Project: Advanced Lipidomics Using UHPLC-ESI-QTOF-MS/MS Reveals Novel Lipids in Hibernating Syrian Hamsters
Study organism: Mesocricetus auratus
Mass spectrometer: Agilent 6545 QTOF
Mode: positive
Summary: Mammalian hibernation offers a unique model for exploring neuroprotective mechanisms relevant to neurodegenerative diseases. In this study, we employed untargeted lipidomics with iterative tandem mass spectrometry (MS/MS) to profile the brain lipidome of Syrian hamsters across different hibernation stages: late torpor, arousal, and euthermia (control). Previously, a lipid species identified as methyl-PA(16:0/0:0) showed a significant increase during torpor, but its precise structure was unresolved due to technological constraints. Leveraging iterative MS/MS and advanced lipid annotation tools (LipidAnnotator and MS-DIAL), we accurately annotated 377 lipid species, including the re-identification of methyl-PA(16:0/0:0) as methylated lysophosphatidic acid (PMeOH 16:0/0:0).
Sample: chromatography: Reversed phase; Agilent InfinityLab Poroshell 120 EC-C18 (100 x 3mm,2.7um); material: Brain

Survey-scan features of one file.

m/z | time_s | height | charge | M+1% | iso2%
327.080 | 41 | 2.7e4 | 1 | 11 | -
631.171 | 41 | 2.3e4 | 1 | 24 | 6
363.151 | 41 | 3.3e3 | - | - | -
305.098 | 41 | 1.7e4 | - | - | -
234.097 | 41 | 1.4e4 | - | - | -
130.050 | 43 | 1.2e5 | - | - | -
148.061 | 43 | 4.4e4 | 1 | 6 | -
102.055 | 43 | 1.4e4 | - | - | -
372.141 | 43 | 6.3e3 | - | - | -
147.077 | 43 | 5.9e3 | - | - | -
276.144 | 43 | 3.2e3 | - | - | -
196.061 | 43 | 2.8e3 | - | - | -
292.103 | 43 | 2.7e3 | - | - | -
162.113 | 44 | 2.2e4 | - | - | -
160.134 | 44 | 8.8e3 | - | - | -
104.109 | 46 | 2.6e6 | - | - | -
170.033 | 46 | 8.7e3 | - | - | -
132.101 | 46 | 8.0e3 | - | - | -
136.049 | 46 | 6.2e3 | - | - | -
162.149 | 46 | 6.2e3 | - | - | -
102.092 | 46 | 4.9e3 | - | - | -
432.282 | 46 | 4.9e3 | - | - | -
388.255 | 46 | 3.6e3 | 1 | 18 | -
207.015 | 46 | 3.5e3 | - | - | -
307.045 | 46 | 2.9e3 | - | - | -
116.071 | 46 | 2.8e3 | - | - | -
137.047 | 47 | 7.0e3 | - | - | -
156.043 | 47 | 4.1e3 | - | - | -
114.067 | 47 | 3.7e3 | - | - | -
123.056 | 47 | 3.1e3 | - | - | -
202.181 | 48 | 6.1e3 | - | - | -
216.160 | 48 | 4.3e3 | - | - | -
120.082 | 48 | 3.8e3 | - | - | -
331.118 | 50 | 1.4e4 | - | - | -
293.162 | 50 | 1.4e4 | - | - | -
291.146 | 50 | 2.6e3 | - | - | -
349.200 | 50 | 2.3e3 | - | - | -
215.139 | 51 | 1.1e4 | - | - | -
351.215 | 51 | 1.1e4 | 1 | 21 | -
217.155 | 53 | 1.3e4 | - | - | -
148.097 | 53 | 3.2e3 | - | - | -
174.149 | 53 | 2.8e3 | - | - | -
271.165 | 53 | 2.5e3 | - | - | -
244.191 | 53 | 2.1e3 | - | - | -
184.073 | 54 | 1.2e4 | 1 | 6 | -
231.170 | 55 | 1.2e4 | - | - | -
284.197 | 55 | 2.9e3 | - | - | -
295.226 | 57 | 2.5e3 | - | - | -
369.274 | 58 | 2.9e3 | - | - | -
245.186 | 60 | 8.7e3 | - | - | -
293.211 | 60 | 2.9e3 | 1 | 32 | -
311.222 | 60 | 2.2e3 | 1 | 31 | -
175.119 | 62 | 1.5e4 | 1 | 9 | -
373.270 | 62 | 2.9e3 | - | - | -
357.275 | 64 | 4.1e3 | - | - | -
384.310 | 64 | 2.5e3 | 1 | 32 | -
119.090 | 64 | 8.3e3 | 1 | 13 | -
473.266 | 65 | 5.1e5 | 1 | 25 | 4
415.212 | 65 | 6.5e4 | 1 | 22 | 4
432.238 | 65 | 2.8e4 | 1 | 22 | 3
489.296 | 65 | 3.0e3 | 1 | 32 | -
281.138 | 65 | 2.2e3 | - | - | -
259.202 | 66 | 3.0e3 | 1 | 18 | -
387.285 | 70 | 7.8e3 | 1 | 21 | -
371.290 | 70 | 1.5e4 | 1 | 22 | -
295.226 | 70 | 3.5e3 | - | - | -
369.275 | 70 | 4.7e3 | - | - | -
355.259 | 70 | 2.1e3 | 1 | 24 | -
384.310 | 70 | 2.1e3 | - | - | -
554.345 | 72 | 4.0e3 | - | - | -
194.118 | 73 | 2.9e3 | - | - | -
478.293 | 73 | 4.1e3 | 1 | 31 | -
538.350 | 74 | 5.9e3 | 1 | 36 | 7
512.298 | 74 | 2.8e3 | 1 | 31 | -
536.334 | 74 | 2.6e3 | 1 | 42 | -
353.279 | 74 | 2.5e3 | - | - | -
494.288 | 75 | 3.5e3 | 1 | 28 | -
371.290 | 78 | 1.2e4 | 1 | 20 | -
449.323 | 81 | 3.9e3 | 1 | 27 | -
391.270 | 81 | 5.5e3 | 1 | 23 | -
183.138 | 82 | 3.1e3 | 1 | 16 | -
251.237 | 82 | 2.9e3 | 1 | 25 | -
128.107 | 82 | 2.5e3 | - | - | -
297.242 | 83 | 1.9e4 | 1 | 20 | 3
355.296 | 83 | 1.6e4 | 1 | 22 | 4
319.224 | 83 | 8.2e3 | 1 | 21 | -
279.232 | 83 | 1.7e4 | 1 | 17 | -
335.198 | 83 | 2.6e3 | 1 | 25 | -
362.290 | 86 | 2.1e3 | 1 | 21 | -
227.175 | 87 | 3.3e3 | - | - | -
385.306 | 87 | 4.4e3 | 1 | 25 | -
417.286 | 88 | 7.4e3 | 1 | 28 | -
475.339 | 88 | 5.5e3 | 1 | 27 | -
244.264 | 90 | 6.3e3 | 1 | 17 | -
222.112 | 93 | 1.1e4 | - | - | -
304.287 | 94 | 2.5e3 | - | - | -
596.355 | 98 | 3.5e3 | - | - | -
304.285 | 99 | 8.0e3 | 1 | 17 | -
597.354 | 99 | 2.9e3 | 1 | 27 | -
118.087 | 100 | 1.4e5 | - | - | -
429.332 | 100 | 2.9e3 | 1 | 28 | -
684.407 | 101 | 2.4e3 | 1 | 36 | -
652.382 | 102 | 2.1e3 | 1 | 41 | 28
431.348 | 104 | 7.5e3 | 1 | 25 | -
355.284 | 105 | 2.9e3 | 1 | 25 | -
491.384 | 108 | 1.2e4 | 1 | 33 | 6
397.309 | 108 | 3.1e3 | - | - | -
455.312 | 108 | 3.0e3 | 1 | 33 | -
415.320 | 108 | 2.7e3 | 1 | 30 | -
398.313 | 108 | 2.1e3 | - | - | -
224.128 | 110 | 2.3e4 | - | - | -
596.356 | 110 | 1.6e4 | 1 | 30 | 6
340.259 | 110 | 4.1e3 | - | - | -
473.323 | 111 | 2.9e3 | 1 | 32 | -
433.331 | 112 | 5.4e3 | 1 | 32 | 9
632.353 | 112 | 2.5e3 | 1 | 33 | -
610.372 | 113 | 3.1e4 | 1 | 28 | 6
668.423 | 113 | 2.1e3 | 1 | 37 | -
267.231 | 113 | 2.6e3 | - | - | -
419.301 | 115 | 6.3e3 | 1 | 27 | -
652.418 | 115 | 4.5e3 | 1 | 38 | -
477.355 | 116 | 4.5e3 | 1 | 29 | -
142.123 | 117 | 2.4e3 | - | - | -
453.343 | 117 | 2.5e3 | - | - | -
494.324 | 118 | 3.0e3 | - | - | -
554.309 | 119 | 6.2e3 | 1 | 27 | -
568.324 | 119 | 3.5e3 | 1 | 29 | -
638.402 | 120 | 6.0e3 | 1 | 27 | 9
315.264 | 121 | 2.4e4 | 1 | 21 | 3
431.347 | 121 | 4.8e3 | 1 | 26 | -
225.131 | 121 | 3.7e3 | - | - | -
636.386 | 122 | 3.0e3 | 1 | 44 | -
666.434 | 124 | 5.5e3 | 1 | 41 | 11
491.384 | 125 | 7.7e3 | 1 | 35 | 9
288.290 | 126 | 4.2e4 | 1 | 16 | 2
652.418 | 127 | 1.3e4 | 1 | 35 | 9
407.301 | 128 | 6.8e3 | 1 | 30 | -
465.355 | 129 | 1.1e4 | 1 | 28 | 5
433.329 | 129 | 4.3e3 | 1 | 28 | -
342.300 | 131 | 3.1e4 | 1 | 21 | 3
272.295 | 132 | 3.1e3 | 1 | 19 | -
626.330 | 132 | 6.9e3 | 1 | 31 | 9
449.324 | 132 | 2.1e3 | - | - | -
666.434 | 133 | 1.8e4 | 1 | 35 | 8
341.280 | 134 | 2.6e4 | - | - | -
680.449 | 134 | 2.6e3 | 1 | 33 | -
922.010 | 139 | 1.3e4 | - | - | -
491.371 | 141 | 1.0e4 | 1 | 29 | 6
433.317 | 141 | 6.9e3 | 1 | 26 | -
459.344 | 141 | 2.6e3 | - | - | -
680.449 | 142 | 3.5e3 | 1 | 43 | 13
473.374 | 142 | 1.3e4 | 1 | 29 | 7
415.321 | 142 | 3.8e3 | 1 | 36 | 10
923.012 | 142 | 2.4e3 | - | - | -
483.319 | 144 | 9.4e3 | 1 | 22 | 7
407.255 | 144 | 6.5e3 | 1 | 29 | -
625.382 | 144 | 2.8e3 | 1 | 35 | -
368.316 | 145 | 2.6e4 | 1 | 22 | 3
400.342 | 145 | 8.3e3 | 1 | 29 | -
554.393 | 145 | 2.4e3 | 1 | 25 | -
496.340 | 145 | 5.8e4 | 1 | 21 | 4
505.399 | 145 | 4.4e3 | 1 | 35 | -
332.317 | 145 | 3.3e3 | 1 | 17 | -
518.321 | 145 | 3.1e3 | 1 | 24 | 16
509.334 | 146 | 2.8e3 | 1 | 29 | -
329.280 | 150 | 6.9e4 | 1 | 17 | 2
446.359 | 150 | 2.2e3 | 1 | 33 | -
288.290 | 151 | 4.0e4 | 1 | 16 | 2
454.292 | 151 | 5.7e3 | 1 | 25 | -
421.271 | 152 | 2.1e3 | 1 | 29 | -
580.361 | 153 | 9.5e3 | 1 | 32 | 21
694.464 | 153 | 3.5e3 | 1 | 40 | 10
509.335 | 153 | 5.3e3 | 1 | 39 | -
433.271 | 153 | 2.5e3 | 1 | 34 | -
594.376 | 155 | 1.1e4 | 1 | 32 | 9
426.358 | 155 | 4.9e3 | 1 | 28 | -
412.389 | 155 | 4.6e3 | 1 | 35 | -
522.356 | 157 | 2.3e4 | 1 | 29 | -
428.383 | 157 | 3.1e3 | 1 | 28 | -
496.341 | 157 | 3.1e5 | 1 | 23 | 4
554.393 | 157 | 2.4e4 | 1 | 22 | 5
518.322 | 157 | 2.0e4 | 1 | 24 | 6
104.107 | 157 | 4.2e3 | - | - | -
538.314 | 157 | 2.3e3 | 1 | 27 | -
624.387 | 158 | 1.1e4 | 1 | 33 | 8
352.321 | 161 | 2.1e3 | 1 | 33 | -
480.309 | 162 | 3.2e4 | 1 | 22 | 4
638.403 | 162 | 1.7e4 | 1 | 31 | 8
454.293 | 162 | 1.6e4 | 1 | 22 | -
502.290 | 162 | 6.0e3 | 1 | 18 | -
410.374 | 162 | 5.7e3 | 1 | 29 | -
696.454 | 162 | 2.5e3 | 1 | 34 | -
476.275 | 162 | 2.2e3 | 1 | 27 | -
660.385 | 162 | 2.1e3 | 1 | 51 | -
355.296 | 163 | 8.2e4 | 1 | 20 | 2
472.374 | 163 | 2.8e3 | 1 | 33 | -
392.283 | 166 | 2.1e3 | 1 | 30 | -
522.356 | 167 | 6.9e4 | 1 | 24 | 4
544.337 | 167 | 5.1e3 | 1 | 29 | -
580.408 | 167 | 4.2e3 | 1 | 30 | 10
